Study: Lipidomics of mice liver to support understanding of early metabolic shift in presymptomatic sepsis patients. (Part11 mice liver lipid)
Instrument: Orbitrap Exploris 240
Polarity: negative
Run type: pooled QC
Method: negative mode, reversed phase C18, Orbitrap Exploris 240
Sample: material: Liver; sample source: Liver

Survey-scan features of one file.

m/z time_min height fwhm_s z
970.203 9.55 8.8e5 9 1
1008.124 9.55 8.7e5 12 -
970.109 9.55 7.7e5 10 1
996.094 9.55 7.6e5 9 1
962.083 9.55 2.8e5 5 1
1072.109 9.55 2.0e5 6 -
1080.143 9.56 2.3e5 7 1
964.123 9.56 2.1e5 6 -
965.119 9.56 2.1e5 7 1
960.078 9.56 1.7e5 7 1
1051.192 9.57 3.2e5 7 1
1017.202 9.58 3.7e5 8 1
219.845 9.58 1.8e5 7 -
1095.219 9.60 5.3e5 9 1
1019.201 9.60 4.1e5 9 1
595.100 9.61 1.1e6 12 1
982.226 9.61 9.2e5 12 1
801.126 9.62 1.2e6 12 1
981.225 9.62 9.2e5 11 -
599.500 9.63 7.6e5 10 1
766.539 9.63 3.4e5 10 1
579.070 9.63 2.2e5 14 1
572.481 9.64 1.8e6 9 1
671.398 9.64 2.5e5 7 1
681.427 9.64 2.3e5 7 1
939.561 9.64 1.9e5 14 -
990.566 9.65 4.8e5 16 -
652.473 9.65 4.4e5 8 1
927.517 9.66 2.4e5 15 -
1120.524 9.66 1.9e5 17 -
938.183 9.66 1.6e5 12 -
743.139 9.67 1.0e6 11 1
906.556 9.67 3.4e5 14 -
938.552 9.67 2.7e5 14 -
968.571 9.67 2.2e5 12 1
939.179 9.67 1.7e5 12 -
1014.089 9.68 1.4e6 9 1
857.600 9.68 1.0e6 12 1
985.552 9.68 7.3e5 14 1
997.077 9.68 5.8e5 10 -
1052.536 9.68 5.3e5 16 1
951.233 9.68 5.1e5 11 1
371.066 9.68 2.6e5 11 1
746.139 9.68 2.6e5 10 1
974.522 9.68 1.9e5 16 -
652.505 9.68 1.9e5 8 -
1105.138 9.68 1.7e5 10 -
789.144 9.69 3.7e5 9 1
881.213 9.69 1.7e5 10 -
877.214 9.70 7.0e5 10 1
926.514 9.70 4.3e5 16 -
1131.133 9.70 2.7e5 10 1
1013.089 9.72 1.5e6 9 -
984.549 9.72 1.2e6 14 -
593.122 9.72 1.0e6 9 1
745.139 9.72 6.0e5 10 -
507.121 9.72 5.8e5 10 1
445.084 9.72 3.7e5 11 -
1050.152 9.72 1.8e5 12 1
297.047 9.73 8.7e5 11 1
995.077 9.73 6.4e5 10 -
888.504 9.73 2.6e5 12 1
907.558 9.73 2.1e5 13 1
937.184 9.73 1.9e5 11 -
952.513 9.73 1.9e5 14 -
683.172 9.73 1.6e5 9 1
461.116 9.74 1.2e6 11 1
920.497 9.74 1.1e6 12 1
844.562 9.74 7.1e5 13 1
832.598 9.74 4.6e5 17 -
988.484 9.74 4.4e5 15 1
871.581 9.74 2.5e5 15 -
880.214 9.74 2.5e5 9 -
653.089 9.74 2.4e5 9 1
904.519 9.74 2.1e5 13 -
945.198 9.74 1.9e5 10 1
1103.140 9.74 1.7e5 10 -
896.154 9.75 6.1e5 24 -
967.187 9.75 3.5e5 21 -
968.175 9.75 3.5e5 12 1
991.569 9.75 2.9e5 16 -
595.123 9.75 2.7e5 8 -
1133.134 9.75 2.4e5 12 1
912.549 9.76 2.7e5 16 1
1114.507 9.76 1.8e5 16 1
941.207 9.76 1.8e5 14 -
874.500 9.76 1.8e5 13 -
446.085 9.76 1.7e5 10 -
878.129 9.77 2.4e5 8 1
848.498 9.77 2.4e5 13 1
943.203 9.77 2.3e5 11 -
1050.455 9.77 1.8e5 14 1
875.509 9.77 1.7e5 13 -
942.207 9.78 1.7e5 12 -
809.101 9.80 3.6e5 11 1
977.152 9.82 8.2e5 9 1
816.554 9.84 6.2e5 11 1
249.978 9.84 4.1e5 3 -
992.074 9.84 3.5e5 9 1
235.926 9.84 3.4e5 3 -
1056.043 9.84 2.9e5 10 1
982.044 9.84 2.7e5 7 1
239.949 9.84 2.1e5 3 -
880.607 9.85 1.5e6 11 1
963.119 9.85 1.4e6 9 1
1037.120 9.86 9.7e5 9 1
1040.119 9.86 5.3e5 10 1
1048.011 9.87 4.6e5 6 1
1046.014 9.87 3.3e5 6 1
988.046 9.87 1.9e5 6 1
1139.154 9.88 4.6e5 11 1
1061.138 9.88 2.8e5 10 1
1063.136 9.89 3.4e5 10 1
1088.158 9.89 3.3e5 7 1
1113.135 9.89 2.9e5 9 1
1187.135 9.89 1.8e5 10 -
1189.135 9.89 1.7e5 11 -
947.178 9.91 6.6e5 11 1
242.943 9.91 4.3e5 13 -
372.901 9.91 2.0e5 14 -
304.914 9.92 8.1e5 14 -
440.889 9.92 2.6e5 12 -
310.931 9.92 1.9e5 11 -
219.845 9.94 4.2e5 11 -
288.936 9.94 2.5e5 16 -
205.840 9.94 2.0e5 11 -
207.837 9.94 2.0e5 11 -
215.868 9.94 1.9e5 12 -
221.842 9.95 2.5e5 12 -
341.049 9.97 3.9e5 15 -
1046.200 9.97 2.5e5 7 1
1053.168 9.98 3.8e5 21 1
1019.181 9.99 9.8e5 7 1
1097.199 9.99 5.5e5 8 1
1084.119 9.99 1.6e5 8 -
1021.185 10.00 1.3e6 9 1
256.955 10.00 1.3e6 49 -
493.242 10.00 8.0e5 46 1
346.018 10.00 4.1e5 35 1
228.960 10.00 2.4e5 18 -
252.997 10.00 2.2e5 33 -
204.974 10.00 2.1e5 33 -
299.002 10.01 7.0e5 34 -
945.185 10.01 2.7e5 10 1
944.186 10.01 2.1e5 11 -
766.539 10.03 9.5e5 10 1
1088.126 10.03 3.3e5 12 1
982.539 10.03 2.4e5 16 -
943.184 10.03 2.2e5 9 -
1082.115 10.03 1.7e5 10 -
1035.562 10.04 1.7e5 16 1
1096.524 10.06 4.0e5 18 1
820.157 10.06 3.6e5 10 -
863.162 10.06 2.4e5 10 1
1030.183 10.06 1.8e5 5 1
507.121 10.06 1.8e5 12 -
847.581 10.07 4.9e5 14 -
727.107 10.07 4.8e5 10 1
641.107 10.07 3.0e5 8 1
952.235 10.07 2.4e5 15 1
951.233 10.07 2.2e5 12 -
1158.494 10.07 2.2e5 19 -
1072.095 10.07 2.0e5 17 -
505.051 10.07 2.0e5 10 -
817.158 10.08 1.1e6 10 1
1082.186 10.08 3.9e5 15 -
907.207 10.08 3.6e5 9 1
207.976 10.08 2.7e5 22 -
820.563 10.09 1.3e6 14 1
881.139 10.09 3.3e5 10 -
1034.554 10.09 2.4e5 16 -
1131.136 10.09 1.8e5 16 -
821.156 10.09 1.7e5 10 -
202.079 10.10 1.6e6 11 1
597.100 10.10 9.9e5 10 1
1036.117 10.10 4.4e5 9 -
888.550 10.10 4.3e5 16 -
203.087 10.10 4.0e5 10 -
914.553 10.10 3.8e5 15 1
944.571 10.10 3.3e5 14 1
1100.088 10.10 2.7e5 12 -
1030.541 10.10 2.5e5 16 1
1110.118 10.10 2.1e5 8 1
849.111 10.10 2.0e5 8 1
1132.135 10.10 2.0e5 14 -
1021.516 10.10 1.7e5 14 -
1011.209 10.11 1.0e6 8 1
966.565 10.11 8.4e5 16 -
1003.170 10.11 6.3e5 14 -
939.161 10.11 3.3e5 8 1
729.108 10.11 2.4e5 9 1
1018.511 10.11 2.4e5 18 -
964.570 10.11 2.3e5 13 1
1012.559 10.11 1.9e5 16 1
925.147 10.11 1.7e5 10 1
1044.510 10.11 1.7e5 16 -
921.150 10.12 7.5e5 8 1
882.553 10.12 6.0e5 16 1
1073.095 10.12 2.1e5 20 1
1037.118 10.13 5.6e5 10 1
1133.133 10.13 2.1e5 14 -
973.188 10.13 2.1e5 6 -
982.226 10.13 1.9e5 9 -
1127.168 10.14 4.7e5 13 1
967.569 10.14 4.5e5 16 1
1004.169 10.14 4.4e5 12 -
950.525 10.14 3.0e5 16 1
1101.089 10.14 2.5e5 10 1
992.567 10.14 2.2e5 16 -
1007.164 10.15 1.5e6 13 1
1028.536 10.15 9.5e5 16 1
1079.187 10.15 8.3e5 12 1
1001.173 10.15 5.0e5 14 1
890.549 10.15 2.2e5 14 1
889.552 10.15 2.2e5 16 -
956.537 10.15 2.0e5 17 1
1019.515 10.15 1.7e5 4 1
801.126 10.16 2.7e5 13 1
1083.182 10.16 2.6e5 17 1
717.527 10.17 6.4e5 13 1
1090.507 10.17 3.7e5 15 -
823.564 10.17 2.4e5 14 -
848.584 10.17 2.3e5 16 -
1005.167 10.19 3.2e5 14 1
716.523 10.22 1.4e6 14 -
958.120 10.22 1.9e5 13 1
856.606 10.23 1.2e6 13 1
953.122 10.24 1.6e6 12 1
935.112 10.24 5.8e5 12 -
1139.154 10.25 6.4e5 8 1
1063.137 10.25 6.0e5 9 1
1061.138 10.25 4.8e5 9 1
1161.142 10.25 1.8e5 8 1
1187.135 10.26 4.7e5 8 1
1089.162 10.26 4.5e5 6 1
288.936 10.26 2.6e5 13 -
1113.136 10.26 2.4e5 8 -
221.843 10.27 1.8e5 8 -
242.943 10.28 4.2e5 10 -
1198.030 10.28 2.5e5 6 1
936.112 10.29 6.6e5 10 1
219.845 10.29 3.3e5 7 -
926.081 10.29 3.1e5 5 1
440.888 10.29 2.5e5 14 -
310.931 10.29 1.9e5 10 -
917.186 10.31 1.4e6 5 1
304.914 10.31 8.1e5 14 1
977.164 10.32 4.7e5 5 1
903.153 10.33 4.1e5 6 -
904.153 10.33 3.9e5 5 1
372.901 10.33 2.1e5 11 -
1126.171 10.34 1.6e6 8 -
1109.108 10.34 9.5e5 6 1
1006.120 10.34 4.3e5 5 -
943.185 10.34 3.6e5 8 1
1164.122 10.34 2.9e5 6 -
932.108 10.34 2.5e5 3 -
1009.122 10.34 2.3e5 5 1
1144.083 10.34 2.0e5 3 -
922.078 10.34 1.7e5 4 -
1145.199 10.36 5.8e5 22 -
996.081 10.36 3.5e5 8 1
971.201 10.36 2.2e5 6 1
1067.220 10.37 2.8e5 5 -
731.104 10.37 2.2e5 6 -
891.194 10.38 4.2e5 11 -
1025.107 10.38 3.5e5 3 -
970.501 10.38 3.4e5 18 -
1070.219 10.38 2.9e5 8 -
892.606 10.38 2.8e5 5 -
1149.196 10.38 2.3e5 6 -
789.144 10.39 6.1e5 11 -
912.204 10.39 5.1e5 8 -
1128.174 10.39 4.8e5 3 -
1168.121 10.39 2.6e5 3 -
1013.091 10.39 2.2e5 4 -
727.107 10.40 1.6e6 10 1
507.121 10.40 8.0e5 9 1
790.144 10.40 5.8e5 10 1
928.514 10.40 2.7e5 4 -
1102.211 10.40 2.4e5 8 -
461.116 10.41 1.6e6 8 1
964.484 10.41 1.3e6 17 -
359.083 10.41 2.6e5 7 -
1045.173 10.41 2.2e5 3 -
980.457 10.41 2.1e5 5 -
953.232 10.41 1.7e5 7 -
1055.246 10.42 7.0e5 14 1
671.100 10.42 3.6e5 10 1
890.197 10.44 5.6e5 9 -
203.074 10.44 5.2e5 13 -
886.485 10.44 4.3e5 8 -
805.195 10.44 3.7e5 10 -
892.194 10.44 3.7e5 8 -
825.501 10.44 3.5e5 18 -
1038.229 10.44 3.1e5 12 -
1033.473 10.44 3.0e5 17 -
227.493 10.44 2.8e5 10 -
914.472 10.44 2.7e5 12 -
1088.249 10.44 2.7e5 12 -
1141.230 10.44 2.6e5 8 -
1108.177 10.44 2.1e5 8 -
889.196 10.45 6.0e5 10 -
1061.231 10.45 5.4e5 12 1
966.491 10.45 3.0e5 14 -
744.184 10.45 2.9e5 3 -
509.119 10.45 1.9e5 10 -
1046.239 10.46 1.8e6 13 1
298.046 10.46 1.3e6 11 -
1026.109 10.46 1.0e6 8 1
864.506 10.46 7.6e5 14 -
1029.142 10.46 6.0e5 7 -
1137.248 10.46 4.3e5 16 -
1123.138 10.46 4.1e5 13 -
1059.231 10.46 4.1e5 11 1
881.522 10.46 3.4e5 10 -
256.568 10.46 3.4e5 10 -
1122.137 10.46 3.1e5 12 -
1154.131 10.46 2.8e5 12 1
315.058 10.46 2.6e5 11 -
829.534 10.46 2.5e5 6 -
995.077 10.46 2.3e5 10 -
1026.395 10.47 1.1e6 10 1
299.044 10.47 9.9e5 9 -
256.817 10.47 3.0e5 10 -
256.318 10.47 2.9e5 10 -
1050.251 10.48 5.2e5 12 -
317.072 10.48 3.6e5 6 -
1043.176 10.48 3.2e5 12 1
1039.230 10.48 2.7e5 12 -
227.496 10.48 2.5e5 4 -
918.487 10.48 2.1e5 18 -
887.488 10.48 2.0e5 11 -
257.067 10.48 1.9e5 12 -
203.087 10.49 1.1e6 13 -
1026.145 10.49 9.8e5 7 -
803.196 10.49 6.3e5 10 -
850.500 10.49 5.9e5 12 1
804.197 10.49 5.3e5 10 -
226.025 10.49 4.5e5 8 -
1153.131 10.49 4.0e5 13 -
1102.213 10.49 3.3e5 12 -
1151.131 10.49 3.1e5 3 -
826.497 10.49 3.1e5 15 -
948.507 10.49 2.6e5 15 -
1176.170 10.49 2.2e5 15 -
256.310 10.49 2.1e5 10 -
1028.171 10.50 1.1e6 9 1
1054.247 10.50 1.1e6 14 -
729.177 10.50 5.2e5 13 1
1032.470 10.50 4.9e5 17 -
225.032 10.50 3.1e5 12 -
744.096 10.50 2.5e5 6 -
1031.167 10.50 2.1e5 6 -
806.194 10.50 1.7e5 5 -
902.513 10.51 1.2e6 16 1
742.539 10.51 9.4e5 15 -
965.487 10.51 7.1e5 16 -
1121.135 10.51 3.4e5 15 -
1155.132 10.51 3.4e5 4 -
1094.441 10.51 3.0e5 18 -
256.560 10.51 2.3e5 9 -
256.809 10.51 2.2e5 6 -
202.073 10.51 2.1e5 3 -
1025.364 10.52 7.4e5 3 1
824.497 10.52 6.6e5 17 -
201.071 10.52 6.5e5 10 -
1026.442 10.52 6.1e5 14 -
865.509 10.52 5.4e5 11 -
203.082 10.52 5.2e5 12 -
1138.247 10.52 4.9e5 16 -
880.520 10.52 4.7e5 15 -
951.144 10.52 4.5e5 12 1
1140.234 10.52 3.6e5 20 -
1175.159 10.52 3.4e5 10 -
980.459 10.52 2.5e5 7 -
935.110 10.52 2.1e5 6 -
1145.088 10.52 1.7e5 25 -
1040.229 10.53 2.3e5 5 -
1141.221 10.53 2.1e5 16 -
1087.249 10.53 2.1e5 5 -
1080.178 10.54 3.4e5 22 -
951.233 10.54 2.3e5 10 -
743.543 10.55 4.3e5 16 -
505.051 10.55 2.1e5 5 -
1162.430 10.55 1.9e5 6 -
1166.121 10.57 4.1e5 21 1
1089.124 10.57 2.2e5 7 -
1177.174 10.57 2.1e5 12 -
1025.171 10.58 1.5e6 8 -
641.106 10.58 9.7e5 8 1
1146.199 10.58 7.0e5 8 1
1139.238 10.58 5.2e5 19 -
957.121 10.58 2.3e5 8 -
953.230 10.58 2.1e5 7 -
594.123 10.58 2.1e5 6 -
1069.145 10.58 1.7e5 6 1
801.126 10.59 2.8e5 10 -
802.127 10.59 2.6e5 8 -
1068.221 10.59 2.3e5 10 -
